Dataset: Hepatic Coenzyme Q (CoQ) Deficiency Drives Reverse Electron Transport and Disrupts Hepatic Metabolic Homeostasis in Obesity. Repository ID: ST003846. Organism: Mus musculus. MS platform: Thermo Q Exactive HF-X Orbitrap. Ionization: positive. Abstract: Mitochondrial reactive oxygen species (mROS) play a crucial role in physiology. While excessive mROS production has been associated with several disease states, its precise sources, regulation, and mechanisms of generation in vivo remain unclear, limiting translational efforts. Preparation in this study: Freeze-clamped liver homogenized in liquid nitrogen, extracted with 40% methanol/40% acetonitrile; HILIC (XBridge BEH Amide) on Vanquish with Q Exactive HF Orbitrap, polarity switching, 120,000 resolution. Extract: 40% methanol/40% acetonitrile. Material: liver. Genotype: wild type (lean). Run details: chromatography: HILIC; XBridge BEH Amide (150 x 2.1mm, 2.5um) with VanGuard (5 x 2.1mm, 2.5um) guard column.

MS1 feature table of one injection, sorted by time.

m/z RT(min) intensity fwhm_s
118.075 4.49 1.3e5 7
118.040 4.49 1.2e5 6
118.133 4.49 8.2e4 9
118.066 4.49 5.3e4 12
84.045 4.49 4.2e4 17
257.117 4.49 3.8e4 5
312.969 4.49 3.3e4 13
198.019 4.49 2.9e4 11
285.179 4.49 2.8e4 39
270.010 4.49 2.8e4 6
174.128 4.49 2.5e4 31
586.554 4.49 2.4e4 7
262.061 4.49 2.3e4 11
180.008 4.49 2.2e4 10
378.047 4.49 2.2e4 8
520.333 4.49 2.1e4 34
166.086 4.49 1.9e4 20
130.050 4.51 2.2e5 17
386.020 4.51 2.2e5 7
388.018 4.51 2.2e5 9
118.097 4.51 1.5e5 7
118.016 4.51 1.0e5 9
545.030 4.51 9.5e4 49
125.996 4.51 9.3e4 10
118.071 4.51 8.6e4 7
236.162 4.51 8.3e4 9
313.964 4.51 6.2e4 11
476.950 4.51 5.5e4 7
126.073 4.51 5.1e4 12
474.953 4.51 4.4e4 10
377.088 4.51 4.4e4 11
299.085 4.51 3.9e4 7
390.016 4.51 3.7e4 9
525.044 4.51 3.6e4 12
372.319 4.51 3.4e4 55
420.332 4.51 3.3e4 41
700.627 4.51 2.0e4 35
659.054 4.51 2.0e4 10
80.050 4.51 1.6e4 54
378.210 4.53 1.8e5 7
172.061 4.53 1.6e5 17
297.087 4.53 1.1e5 7
118.404 4.53 6.0e4 9
258.145 4.53 5.9e4 10
328.148 4.53 5.6e4 11
117.771 4.53 5.5e4 12
118.405 4.53 4.1e4 9
261.181 4.53 3.8e4 7
126.074 4.53 3.3e4 14
390.098 4.53 3.3e4 6
235.099 4.53 3.1e4 7
328.233 4.53 1.9e4 26
126.372 4.53 1.9e4 19
420.015 4.55 1.6e5 50
216.054 4.55 1.5e5 9
96.079 4.55 8.2e4 9
222.071 4.55 7.5e4 9
273.121 4.55 7.4e4 10
204.058 4.55 4.9e4 6
817.041 4.55 3.6e4 14
117.769 4.55 3.6e4 13
402.896 4.55 2.1e4 14
307.162 4.55 1.8e4 9
311.965 4.57 2.1e5 14
284.207 4.57 4.2e4 27
179.064 4.57 3.5e4 127
175.123 4.57 3.1e4 74
287.065 4.57 3.0e4 9
278.108 4.57 2.1e4 16
92.038 4.57 1.8e4 17
118.157 4.59 9.4e4 9
290.157 4.59 8.6e4 13
257.179 4.59 8.1e4 136
118.017 4.59 7.0e4 8
298.057 4.59 5.2e4 9
176.066 4.59 5.2e4 14
400.898 4.59 4.3e4 13
398.900 4.59 3.6e4 13
118.119 4.59 2.8e4 9
122.097 4.59 2.6e4 62
839.023 4.59 2.6e4 19
342.286 4.59 2.4e4 10
221.139 4.59 1.8e4 69
125.108 4.62 6.5e4 7
567.012 4.62 4.4e4 30
144.063 4.62 4.1e4 9
403.233 4.62 3.1e4 32
219.112 4.62 2.2e4 13
346.233 4.62 2.0e4 45
222.893 4.62 2.0e4 11
90.064 4.62 1.6e4 45
316.983 4.64 1.9e5 30
102.128 4.64 1.6e5 9
209.979 4.64 1.1e5 20
463.979 4.64 9.2e4 23
441.997 4.64 8.7e4 31
130.086 4.64 8.3e4 13
147.984 4.64 8.0e4 16
177.139 4.64 6.4e4 9
356.975 4.64 4.8e4 19
275.950 4.64 2.8e4 12
301.036 4.64 2.2e4 7
422.947 4.64 1.9e4 16
197.165 4.64 1.8e4 16
128.954 4.66 2.0e5 16
274.941 4.66 1.1e5 16
276.940 4.66 9.5e4 19
246.181 4.66 5.8e4 5
212.897 4.66 5.0e4 12
588.994 4.66 4.3e4 24
242.054 4.66 2.5e4 14
735.990 4.66 2.5e4 17
309.926 4.66 1.7e4 12
188.007 4.68 2.0e5 15
104.071 4.68 1.7e5 9
237.911 4.68 1.1e5 14
128.107 4.68 9.9e4 7
391.284 4.68 8.9e4 213
99.092 4.68 2.8e4 11
278.938 4.68 2.4e4 12
465.975 4.68 2.1e4 16
179.126 4.68 2.0e4 30
108.081 4.68 1.9e4 8
171.993 4.68 1.7e4 15
123.965 4.70 1.3e5 15
170.129 4.70 7.3e4 11
324.846 4.70 7.0e4 15
171.982 4.70 4.3e4 53
118.123 4.70 3.4e4 7
326.844 4.70 3.4e4 14
194.886 4.70 2.9e4 14
227.035 4.70 2.3e4 12
222.967 4.70 1.8e4 16
300.126 4.70 1.7e4 11
177.139 4.73 7.0e4 5
210.899 4.73 4.5e4 12
413.266 4.73 2.3e4 29
159.113 4.73 1.7e4 9
111.092 4.75 6.1e4 35
179.005 4.75 3.3e4 9
213.978 4.75 2.2e4 6
497.955 4.75 2.1e4 26
170.989 4.75 2.1e4 38
861.006 4.75 1.6e4 14
268.999 4.77 9.2e4 29
219.109 4.77 4.9e4 32
211.980 4.77 4.1e4 11
152.949 4.77 2.6e4 13
430.162 4.77 2.3e4 32
386.124 4.77 2.0e4 12
251.989 4.80 5.6e4 36
185.959 4.80 3.6e4 31
115.087 4.80 3.5e4 10
234.197 4.80 3.0e4 19
286.918 4.80 2.6e4 13
194.022 4.80 2.5e4 14
288.916 4.80 2.5e4 12
288.087 4.80 2.4e4 11
335.125 4.80 2.4e4 32
327.008 4.80 1.9e4 17
196.145 4.80 1.9e4 23
207.159 4.80 1.8e4 52
179.118 4.80 1.8e4 30
751.956 4.80 1.7e4 22
133.032 4.82 1.7e5 17
130.123 4.82 7.3e4 10
350.958 4.82 5.0e4 30
104.053 4.82 4.4e4 18
168.150 4.82 2.9e4 18
341.872 4.82 2.4e4 12
200.128 4.82 2.0e4 11
254.938 4.82 2.0e4 8
295.001 4.84 1.3e5 52
252.940 4.84 9.1e4 11
250.941 4.84 8.8e4 10
156.113 4.84 6.1e4 7
604.959 4.84 4.5e4 21
205.034 4.84 2.7e4 11
253.176 4.86 2.0e5 7
341.228 4.86 1.7e5 6
164.007 4.86 1.2e5 8
271.964 4.86 1.0e5 6
457.962 4.86 7.5e4 35
203.035 4.86 6.7e4 8
138.993 4.86 2.7e4 7
729.974 4.86 2.1e4 34
175.001 4.86 1.9e4 17
102.034 4.86 1.8e4 33
126.048 4.88 9.9e4 19
99.532 4.88 4.1e4 19
96.081 4.88 2.1e4 10
182.075 4.91 5.8e4 7
94.066 4.91 4.7e4 7
196.108 4.91 3.2e4 8
180.150 4.91 2.4e4 20
280.954 4.91 1.7e4 19
148.096 4.91 1.7e4 18
223.006 4.93 1.3e5 26
707.992 4.93 2.7e4 24
393.298 4.93 2.7e4 38
